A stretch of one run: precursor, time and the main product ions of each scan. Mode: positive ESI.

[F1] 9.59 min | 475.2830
250.068  51
251.054  17
306.127  76
307.119  22
308.120  5
362.189  100
363.187  37
364.188  5
418.252  12
419.236  6

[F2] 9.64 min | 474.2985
250.066  44
251.053  9
306.129  55
307.121  14
362.189  100
363.189  24
364.188  6
418.251  10
419.245  5

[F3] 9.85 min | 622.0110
267.943  13
289.950  24
290.928  23
331.954  16
351.960  14
393.971  31
413.976  26
415.973  24
455.984  25
475.991  20
477.987  53
481.431  16
540.003  100
541.018  17
558.021  29

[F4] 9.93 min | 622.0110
269.935  17
287.953  17
289.945  15
331.953  20
351.962  16
393.970  30
413.978  22
415.977  25
455.992  33
475.991  30
477.986  43
481.420  19
540.006  100
541.014  21
558.020  28

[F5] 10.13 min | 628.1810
149.051  6
167.060  4
207.037  13
223.068  45
224.069  10
225.048  38
226.048  8
227.038  5
267.002  21
268.003  5
281.054  30
282.055  7
285.013  43
286.014  12
287.011  5
297.084  4
299.064  51
300.066  15
301.063  6
341.020  13
355.072  100
356.073  33
357.069  18
359.030  24
360.032  6
371.102  5
373.085  4
429.088  4

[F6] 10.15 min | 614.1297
149.050  16
167.059  8
207.039  18
223.068  43
224.069  15
225.047  43
226.049  12
267.003  42
268.001  16
268.995  11
281.055  27
282.057  8
285.013  71
286.013  22
287.013  16
299.064  40
300.067  23
341.022  27
355.071  100
356.072  40
357.070  29
358.067  11
359.031  40
360.032  15
361.023  9
400.981  10
415.039  11
475.003  9

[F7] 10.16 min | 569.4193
142.087  6
157.105  24
158.106  5
163.113  4
219.177  27
231.179  4
236.124  5
249.132  5
251.143  19
307.207  30
308.210  8
363.271  100
364.274  24
445.195  4
513.370  10
514.374  4
567.368  12

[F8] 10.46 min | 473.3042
249.071  22
250.077  3
305.133  50
306.136  9
361.195  100
362.198  23
363.197  4
417.256  10
418.256  2

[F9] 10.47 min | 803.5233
301.144  10
413.269  100
414.269  23
415.273  3

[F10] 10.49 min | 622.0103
245.940  12
269.939  17
289.944  27
329.962  15
331.957  15
351.965  14
353.955  18
393.971  39
413.979  12
415.977  14
455.994  24
475.997  41
477.987  60
540.009  100
541.008  20
558.019  29

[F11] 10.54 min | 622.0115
219.177  11
269.938  11
287.947  16
290.931  11
311.949  12
331.961  16
351.959  13
393.972  35
415.968  21
455.986  26
475.990  24
477.988  52
540.008  100
541.006  13
558.013  46

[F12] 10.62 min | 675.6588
97.105  2
109.106  3
114.099  3
121.108  2
128.113  3
135.123  4
139.119  2
149.138  4
156.144  3
163.153  2
177.168  3
184.173  2
198.188  3
212.203  4
226.220  4
240.237  4
247.244  3
254.253  4
268.265  5
282.280  3
303.306  22
304.310  5
321.317  34
322.320  7
338.344  100
339.346  26
340.348  3
535.468  3

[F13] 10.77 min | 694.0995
120.087  5
188.148  26
234.152  100
235.155  19
550.490  7
551.500  22
552.504  6

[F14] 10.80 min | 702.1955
149.049  7
207.037  6
223.068  37
224.070  5
225.047  19
267.003  20
281.053  24
282.053  5
285.011  30
286.010  9
287.010  5
297.084  6
299.064  41
300.067  15
301.058  9
341.018  20
342.018  9
343.014  5
355.070  100
356.072  34
357.068  16
359.030  51
360.032  12
361.028  9
371.099  14
373.084  4
429.088  14
430.091  5

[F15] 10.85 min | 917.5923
163.117  2
203.111  6
219.178  2
259.173  100
260.176  19
261.180  2
415.175  23
416.177  5
471.238  13
472.240  4
527.302  15
528.303  5
563.228  3
581.237  3

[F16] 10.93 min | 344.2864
328.267  100
329.275  59

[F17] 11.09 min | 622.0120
125.996  12
269.938  9
289.950  14
290.930  11
331.954  16
351.962  9
352.944  11
353.958  11
393.969  25
413.975  11
415.966  9
451.205  13
455.982  16
475.996  20
477.986  53
507.276  11
540.006  100
541.003  13
558.019  35

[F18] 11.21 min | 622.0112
289.947  22
331.960  20
351.962  13
393.973  29
413.972  20
415.973  12
455.986  21
475.991  24
477.987  57
540.008  100
541.011  16
558.013  36

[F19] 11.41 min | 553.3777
263.203  6
312.178  3
313.184  100
314.186  22
315.183  4

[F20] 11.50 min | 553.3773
263.203  5
313.183  100
314.187  11
315.183  6
551.373  5

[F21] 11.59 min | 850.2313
149.050  3
223.067  16
224.069  4
225.049  7
267.004  8
281.054  21
282.054  6
285.013  17
286.016  5
297.085  6
299.065  30
300.065  6
341.018  17
342.021  4
343.017  3
355.071  100
356.071  26
357.071  16
359.031  34
360.029  9
361.028  4
371.104  17
372.103  4
373.088  5
415.038  4
429.090  17
430.090  7
431.089  5

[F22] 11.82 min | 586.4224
282.164  3
306.126  8
324.206  3
342.221  2
362.188  12
363.190  3
418.249  42
419.251  9
474.310  100
475.313  31
476.315  4
530.372  32
531.375  11

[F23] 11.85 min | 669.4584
362.188  7
418.249  32
419.247  5
474.310  100
475.316  28
476.321  4
530.371  97
531.375  32
532.373  6
586.434  28
587.442  7

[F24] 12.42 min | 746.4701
383.145  8
439.207  30
440.211  7
495.267  100
496.274  30
551.330  97
552.332  27
607.396  52
608.400  21
609.401  5
663.455  15
664.463  11

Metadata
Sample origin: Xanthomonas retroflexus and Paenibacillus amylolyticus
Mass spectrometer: microTOF LC
Sample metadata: time: 24 h; treatment: co-culture interaction zone; extract: pooled methanol, butanol and ethyl acetate; medium: 50% tryptic soy agar
Title: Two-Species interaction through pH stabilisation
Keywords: Metabolomics, Bacteria
Accession: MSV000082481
